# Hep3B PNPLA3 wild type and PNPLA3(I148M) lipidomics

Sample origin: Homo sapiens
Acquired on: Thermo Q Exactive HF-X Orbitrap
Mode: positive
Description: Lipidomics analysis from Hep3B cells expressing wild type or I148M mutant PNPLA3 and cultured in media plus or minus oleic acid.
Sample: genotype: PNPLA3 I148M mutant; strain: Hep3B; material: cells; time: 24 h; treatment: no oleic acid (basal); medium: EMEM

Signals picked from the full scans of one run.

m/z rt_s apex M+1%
551.503 908 1.5e7 40
1186.018 908 1.5e7 80
633.485 908 9.7e6 42
612.556 909 7.4e7 41
617.511 909 3.2e7 -
1108.771 911 1.4e7 69
339.289 912 4.9e7 25
618.515 912 1.4e7 -
1212.034 912 1.2e7 83
638.572 913 5.6e7 46
603.534 913 1.4e7 44
643.527 914 2.3e7 44
1238.049 914 8.6e6 94
659.501 914 8.5e6 42
662.572 917 3.3e7 45
798.600 917 8.4e6 51
667.527 918 2.3e7 46
683.501 918 8.2e6 44
802.632 918 1.0e7 51
773.654 919 1.2e7 53
780.590 929 9.7e6 52
906.259 935 1.3e7 89
799.669 939 1.8e7 51
668.595 941 2.8e7 45
690.650 941 9.5e6 46
646.613 942 4.4e7 49
628.603 942 3.6e7 50
810.682 943 2.7e7 54
832.663 943 9.5e6 59
813.684 945 3.7e8 54
835.666 947 3.7e7 56
774.601 951 2.1e7 48
800.616 952 1.3e7 49
620.597 953 2.0e7 46
602.587 953 1.7e7 45
642.579 953 1.2e7 43
784.666 954 2.0e7 52
817.651 959 1.8e7 -
850.631 959 1.2e7 68
787.669 961 1.3e8 50
816.648 961 3.2e7 -
842.663 961 2.2e7 51
809.650 961 1.0e7 53
790.632 967 1.5e7 50
656.595 969 1.0e7 55
634.613 969 8.8e6 50
824.616 970 2.1e7 54
816.699 978 8.7e6 24
815.694 981 2.7e7 -
835.666 981 8.4e6 -
645.543 987 1.7e7 43
640.587 987 1.6e7 45
1136.803 988 2.6e7 66
666.603 989 1.6e7 52
827.700 989 1.1e7 53
671.558 989 9.8e6 45
614.572 993 1.8e7 41
619.527 993 1.5e7 42
634.613 993 1.0e7 47
341.305 993 1.0e7 25
798.681 993 9.6e6 52
616.603 993 8.2e6 43
579.534 993 8.2e6 44
648.629 1003 9.7e7 47
630.618 1003 8.2e7 46
670.611 1003 4.5e7 47
692.666 1003 1.3e7 52
801.684 1004 4.7e7 53
967.880 1005 1.4e7 68
604.603 1012 2.6e7 46
644.595 1012 1.9e7 47
606.618 1012 1.0e7 43
622.613 1013 2.8e7 44
876.646 1023 1.0e7 54
812.697 1024 5.3e7 57
794.687 1024 1.5e7 54
834.679 1024 1.5e7 52
841.716 1025 2.9e7 57
648.629 1027 6.6e7 47
630.618 1027 4.9e7 47
670.611 1027 3.2e7 47
692.666 1027 1.1e7 46
844.679 1036 1.4e7 48
870.694 1036 1.1e7 -
852.647 1038 1.8e7 60
815.700 1038 1.9e8 53
967.880 1040 3.1e7 67
837.682 1040 1.4e7 52
802.632 1041 9.9e6 52
658.611 1045 1.2e7 44
636.629 1047 1.4e7 47
618.618 1047 1.3e7 43
1266.131 1049 1.2e7 84
676.660 1061 1.3e7 48
698.642 1061 9.5e6 49
658.650 1061 8.9e6 49
650.644 1074 1.3e8 47
632.634 1074 1.1e8 47
672.626 1074 4.6e7 45
694.682 1074 1.2e7 42
840.728 1076 1.1e7 60
830.663 1085 1.2e7 55
812.655 1091 1.5e7 59
1414.974 1100 1.3e7 85
738.660 1101 1.3e7 55
1440.990 1105 9.9e6 88
882.733 1111 6.0e7 64
790.692 1114 1.5e7 58
764.676 1116 2.3e7 55
636.665 1116 8.3e6 45
1390.975 1119 1.3e7 81
678.676 1120 2.2e7 50
660.665 1120 1.7e7 49
700.658 1120 8.6e6 40
1416.990 1123 3.5e7 85
866.723 1126 3.3e7 64
840.707 1126 2.7e7 57
892.738 1127 2.2e7 70
383.330 1127 9.3e6 23
1443.005 1128 3.4e7 85
1469.021 1134 1.5e7 90
842.723 1139 2.3e7 69
816.707 1140 2.1e7 58
797.662 1143 1.8e7 49
792.707 1144 2.4e8 57
521.456 1144 1.7e7 33
771.647 1144 1.6e7 53
766.691 1145 2.3e8 53
740.676 1145 6.9e7 52
495.440 1145 1.1e7 38
547.472 1145 9.2e6 42
1419.005 1146 2.4e7 85
549.488 1146 8.2e6 38
918.754 1147 8.1e6 -
818.723 1148 1.3e8 61
968.770 1148 1.5e7 70
823.678 1149 1.0e7 59
1445.021 1150 4.8e7 87
896.759 1151 1.2e7 -
868.738 1152 6.3e7 63
842.723 1152 3.4e7 62
1471.036 1155 2.9e7 89
681.650 1155 1.4e7 -
880.717 1158 1.4e8 65
863.691 1158 4.6e7 65
907.727 1158 1.7e7 66
885.672 1158 9.7e6 60
970.785 1159 1.8e7 72
944.770 1159 2.4e7 70
844.738 1162 8.4e7 61
806.723 1163 6.9e7 57
920.770 1164 1.4e8 71
780.707 1164 6.3e7 53
925.725 1164 8.1e6 67
894.754 1165 2.8e8 65
868.739 1165 1.6e8 59
832.738 1165 4.3e7 58
899.710 1165 1.6e7 67
754.692 1165 1.3e7 55
873.693 1165 9.3e6 66
946.785 1169 4.5e7 71
882.755 1170 1.3e7 59
858.754 1171 1.8e7 63
1421.021 1172 1.0e7 80
972.801 1173 1.3e7 80
1447.036 1174 1.8e7 83
1473.051 1175 1.6e7 82
875.709 1175 1.3e7 67
901.724 1175 1.2e7 64
896.770 1176 1.9e8 67
870.754 1177 2.0e8 62
844.738 1177 9.4e7 59
924.790 1177 2.2e7 28
825.694 1180 1.8e7 56
934.785 1180 1.0e7 61
846.754 1181 6.1e8 62
575.503 1181 4.0e7 38
1649.459 1181 2.4e7 108
820.738 1182 1.0e9 57
1597.427 1182 5.0e7 114
1623.443 1182 4.0e7 126
794.723 1182 1.1e9 55
549.487 1182 6.6e7 43
521.456 1182 4.6e7 37
1571.412 1182 4.0e7 116
495.440 1182 3.9e7 29
547.471 1182 2.6e7 33
577.519 1182 2.2e7 28
799.678 1182 1.7e7 56
908.769 1182 1.7e7 65
523.472 1183 3.5e7 41
1545.396 1183 2.2e7 109
882.754 1183 8.7e6 64
768.707 1184 3.0e8 53
551.503 1184 1.2e7 35
922.785 1187 1.1e8 66
1675.473 1187 8.3e6 130
896.769 1188 2.1e8 63
870.754 1189 1.2e8 61
851.709 1189 1.5e7 59
1024.832 1190 1.0e7 83
998.816 1191 2.4e7 74
910.785 1193 3.1e7 63
782.722 1193 2.4e7 55
877.725 1193 1.2e7 58
884.769 1194 3.1e7 65
872.769 1195 2.7e8 63
972.801 1196 1.2e7 79
948.801 1197 2.0e8 76
860.770 1197 2.1e8 63
839.709 1197 9.3e6 63
922.785 1198 6.4e8 67
834.754 1198 3.8e8 57
927.741 1198 1.3e7 66
563.503 1198 1.1e7 47
808.738 1199 2.7e8 55
535.472 1199 1.1e7 38
813.693 1199 8.2e6 49
896.770 1200 3.8e8 65
782.723 1201 6.0e7 48
901.725 1201 9.2e6 70
551.503 1201 8.9e6 43
974.816 1202 3.0e7 75
1000.832 1202 2.0e7 75
886.785 1203 6.4e7 75
936.801 1203 1.3e7 77
950.816 1205 2.1e8 71
955.771 1205 8.4e6 70
929.756 1206 2.0e7 66
924.801 1207 5.6e8 69
912.800 1208 1.8e7 67
903.741 1208 1.6e7 64
898.785 1209 6.1e8 66
976.831 1209 3.6e7 76
1805.555 1209 9.7e6 105
797.741 1209 8.4e6 32
1755.537 1210 1.6e7 121
879.740 1211 1.4e7 65
1729.523 1211 1.3e7 128
874.785 1212 1.2e9 63
1731.535 1212 3.7e7 96
829.798 1213 3.4e8 53
1705.521 1213 7.2e7 113
603.534 1213 3.5e7 45
570.547 1213 2.4e7 36
1686.553 1213 1.8e7 128
853.725 1213 1.7e7 49
575.503 1213 7.5e7 39
1660.538 1213 3.8e7 103
1634.521 1213 1.9e7 98
828.791 1213 1.8e7 -
848.770 1214 2.2e9 59
1679.506 1214 1.2e8 124
577.518 1214 8.9e7 41
822.754 1215 1.8e9 59
1653.490 1215 1.6e8 117
549.487 1215 1.3e8 38
1627.474 1216 1.2e8 117
523.472 1216 7.1e7 36
827.710 1216 1.4e7 55
796.738 1217 5.9e8 57
551.503 1217 6.2e7 33
1601.459 1217 6.0e7 102
1575.444 1217 1.9e7 89
950.816 1219 7.3e7 64
924.801 1220 1.1e8 65
601.518 1220 2.5e7 36
879.741 1221 1.4e7 60
964.832 1221 1.4e7 72
898.785 1223 4.9e7 66
938.816 1223 3.9e7 74
1002.848 1223 1.1e7 75
1757.551 1223 8.4e6 139
900.801 1225 4.8e8 65
810.754 1225 5.5e7 58
912.800 1225 2.7e7 66
905.756 1225 1.0e7 65
888.801 1227 4.8e8 64
976.832 1227 3.2e7 65
886.785 1227 1.2e7 64
1719.538 1227 1.1e7 147
1745.553 1227 9.8e6 131
893.756 1227 9.7e6 64
589.518 1228 2.4e7 41
1734.556 1228 2.1e7 65
862.785 1229 1.0e9 60
1707.537 1229 3.5e7 114
867.740 1229 1.9e7 61
950.816 1230 7.4e7 71
563.503 1230 4.0e7 40
1681.522 1230 3.3e7 132
836.770 1231 7.5e8 58
1655.506 1231 2.1e7 126
841.725 1232 1.6e7 53
810.754 1232 2.2e8 57
914.816 1232 5.2e7 68
537.487 1232 1.9e7 33
1629.491 1232 8.3e6 104
924.801 1233 1.2e8 62
978.848 1234 3.5e8 73
1002.847 1234 2.1e7 64
686.627 1234 8.9e6 30
983.803 1234 8.3e6 63
952.832 1236 9.3e8 67
957.787 1236 2.3e7 66
1887.630 1236 8.9e6 160
926.817 1238 5.1e8 65
1004.863 1238 2.0e7 77
940.831 1238 1.8e7 78
931.772 1238 1.4e7 53
369.351 1239 1.6e7 -
714.618 1239 1.3e7 58
907.772 1240 1.9e7 72
824.769 1240 1.8e7 56
1811.601 1240 1.1e7 127
902.817 1240 1.5e9 65
1787.599 1240 5.6e7 114
1761.584 1241 1.4e8 119
603.534 1241 9.8e7 45
1785.585 1241 1.0e7 122
876.801 1242 2.8e9 61
881.756 1242 1.8e7 60
884.441 1242 1.1e7 -
869.261 1242 1.1e7 -
1735.569 1243 2.5e8 122
1709.553 1244 2.4e8 127
577.518 1245 2.3e8 40
843.575 1245 1.2e7 61
858.088 1245 1.1e7 -
850.785 1246 2.6e9 60
1683.537 1246 2.7e8 111
855.741 1247 1.6e7 60
551.503 1248 1.8e8 39
1657.521 1248 1.8e8 107
549.487 1248 1.0e7 45
824.769 1249 1.3e9 58
1631.506 1249 8.4e7 114
579.534 1249 1.8e7 40
829.725 1249 1.5e7 59
523.472 1249 8.7e6 40
902.816 1250 4.5e8 -
952.832 1250 2.6e7 62
1697.554 1250 8.4e6 113
966.847 1251 1.6e7 66
881.756 1251 1.1e7 -
926.817 1252 1.1e7 74
701.618 1253 3.9e7 -
940.831 1253 1.7e7 62
928.832 1254 2.1e8 64
838.785 1254 1.2e8 58
982.869 1254 2.4e7 -
916.832 1255 3.0e8 67
954.847 1255 2.0e8 73
369.351 1255 1.4e7 28
617.549 1256 1.4e7 41
890.816 1257 9.8e8 65
895.772 1257 2.4e7 61
1763.599 1257 2.3e7 119
591.534 1258 3.4e7 39
1737.584 1258 2.7e7 112
978.847 1258 1.3e7 61
864.801 1259 8.9e8 61
1711.569 1259 2.4e7 120
869.756 1260 2.4e7 63
1006.879 1261 5.7e7 75
565.518 1261 2.0e7 43
702.621 1261 2.0e7 -
1685.552 1261 1.1e7 107
838.785 1262 3.3e8 57
952.832 1263 1.5e7 73
843.740 1263 1.4e7 55
980.863 1264 2.2e8 69
942.847 1264 2.3e7 78
1032.894 1264 1.3e7 82
985.819 1264 9.6e6 70
369.351 1265 9.8e6 -
968.863 1265 9.3e6 75
935.803 1266 2.6e7 60
930.848 1267 1.1e9 67
1843.662 1267 2.3e7 144
958.866 1267 1.8e7 29
603.534 1267 1.8e7 41
1817.647 1268 6.4e7 140
631.565 1268 3.8e7 49
904.832 1270 2.1e9 64
1791.632 1270 1.2e8 126
909.788 1270 2.5e7 66
928.831 1271 2.2e7 74
1765.616 1272 1.1e8 138
605.550 1272 9.1e7 41
878.817 1273 2.4e9 63
1739.600 1273 1.4e8 123
577.519 1273 5.9e7 42
883.772 1273 2.5e7 67
1713.584 1275 8.8e7 128
852.801 1276 1.6e9 59
579.534 1276 1.1e8 42
1687.569 1276 6.2e7 116
551.503 1276 5.2e7 41
857.756 1277 2.7e7 64
